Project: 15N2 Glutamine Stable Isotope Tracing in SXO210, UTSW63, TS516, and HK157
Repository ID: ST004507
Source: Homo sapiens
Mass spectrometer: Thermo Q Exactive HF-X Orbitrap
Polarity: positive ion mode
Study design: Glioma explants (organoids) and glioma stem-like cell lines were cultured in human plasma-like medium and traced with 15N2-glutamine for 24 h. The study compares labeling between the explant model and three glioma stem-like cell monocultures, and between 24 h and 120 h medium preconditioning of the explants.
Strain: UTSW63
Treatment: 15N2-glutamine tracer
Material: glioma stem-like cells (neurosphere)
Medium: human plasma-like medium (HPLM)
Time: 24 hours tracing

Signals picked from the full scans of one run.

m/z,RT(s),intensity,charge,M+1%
694.417,234,2.8e4,-,-
385.089,234,2.4e4,-,-
124.087,235,7.0e4,-,-
118.068,235,3.2e4,-,-
115.086,235,2.6e4,-,-
202.216,235,2.4e4,-,-
197.092,235,2.3e4,-,-
153.063,236,3.6e5,-,-
151.096,236,3.4e4,-,-
211.010,236,3.0e4,-,-
339.176,237,3.1e4,-,-
304.397,237,3.0e4,-,-
138.066,238,4.0e4,-,-
304.289,238,3.7e4,-,-
112.075,238,2.4e4,-,-
170.128,240,3.8e5,-,-
200.236,240,6.2e4,-,-
197.967,240,2.6e4,-,-
155.081,240,2.6e4,-,-
174.112,241,9.0e4,-,-
302.195,241,2.8e4,-,-
312.361,242,2.5e4,-,-
838.556,243,2.6e4,-,-
240.206,244,2.9e4,-,-
227.194,244,2.8e4,-,-
405.198,244,2.7e4,-,-
526.312,244,2.5e4,-,-
297.082,244,2.3e4,-,-
118.146,247,6.6e4,-,-
226.903,247,3.4e4,-,-
314.180,247,3.1e4,-,-
176.037,248,4.0e4,-,-
224.821,248,4.0e4,-,-
365.206,248,3.0e4,-,-
75.043,249,2.9e4,-,-
180.981,249,2.6e4,-,-
226.190,250,1.3e5,-,-
843.590,250,3.0e4,-,-
246.242,250,2.5e4,-,-
141.912,250,2.4e4,-,-
126.970,251,2.6e4,-,-
92.057,251,2.4e4,-,-
100.112,252,9.1e4,-,-
762.524,252,2.6e4,-,-
226.143,252,2.4e4,-,-
116.027,254,4.4e4,-,-
118.065,254,3.1e4,-,-
414.331,256,3.2e4,-,-
202.179,257,5.3e4,-,-
148.096,258,2.9e5,-,-
97.076,258,8.9e4,-,-
232.060,258,2.9e4,-,-
268.131,258,2.7e4,-,-
212.101,259,3.4e4,-,-
239.174,261,6.4e4,-,-
584.354,262,3.1e4,-,-
181.993,263,2.6e4,-,-
524.296,263,2.3e4,-,-
128.081,264,2.7e4,-,-
628.535,264,2.6e4,-,-
117.065,264,2.4e4,-,-
211.136,264,2.4e4,-,-
171.112,265,4.5e5,-,-
191.102,265,5.5e4,-,-
377.144,265,4.9e4,-,-
203.048,265,3.2e4,-,-
210.929,265,2.4e4,-,-
245.095,267,3.3e4,-,-
137.045,267,2.7e4,-,-
137.058,269,5.1e4,-,-
246.180,270,3.7e4,-,-
137.065,270,3.1e4,-,-
276.983,270,2.6e4,-,-
179.125,271,2.4e4,-,-
150.112,272,3.7e5,1,5
124.112,272,1.4e5,-,-
85.028,272,4.0e4,-,-
135.080,272,3.1e4,-,-
105.070,272,2.7e4,-,-
188.127,274,4.3e5,1,7
226.083,274,3.3e5,1,9
142.122,274,3.0e5,-,-
104.107,274,1.4e5,-,-
123.940,274,1.2e5,-,-
102.037,274,1.1e5,-,-
131.016,274,9.5e4,-,-
107.085,274,9.0e4,-,-
153.090,274,5.7e4,-,-
248.065,274,4.4e4,-,-
253.127,274,4.3e4,-,-
206.066,274,3.1e4,-,-
584.353,274,3.0e4,-,-
230.915,274,3.0e4,-,-
112.075,274,2.8e4,-,-
85.010,275,1.9e5,-,-
176.037,275,7.5e4,-,-
125.096,275,6.7e4,-,-
275.109,275,4.6e4,-,-
202.216,275,3.1e4,-,-
149.042,275,3.0e4,-,-
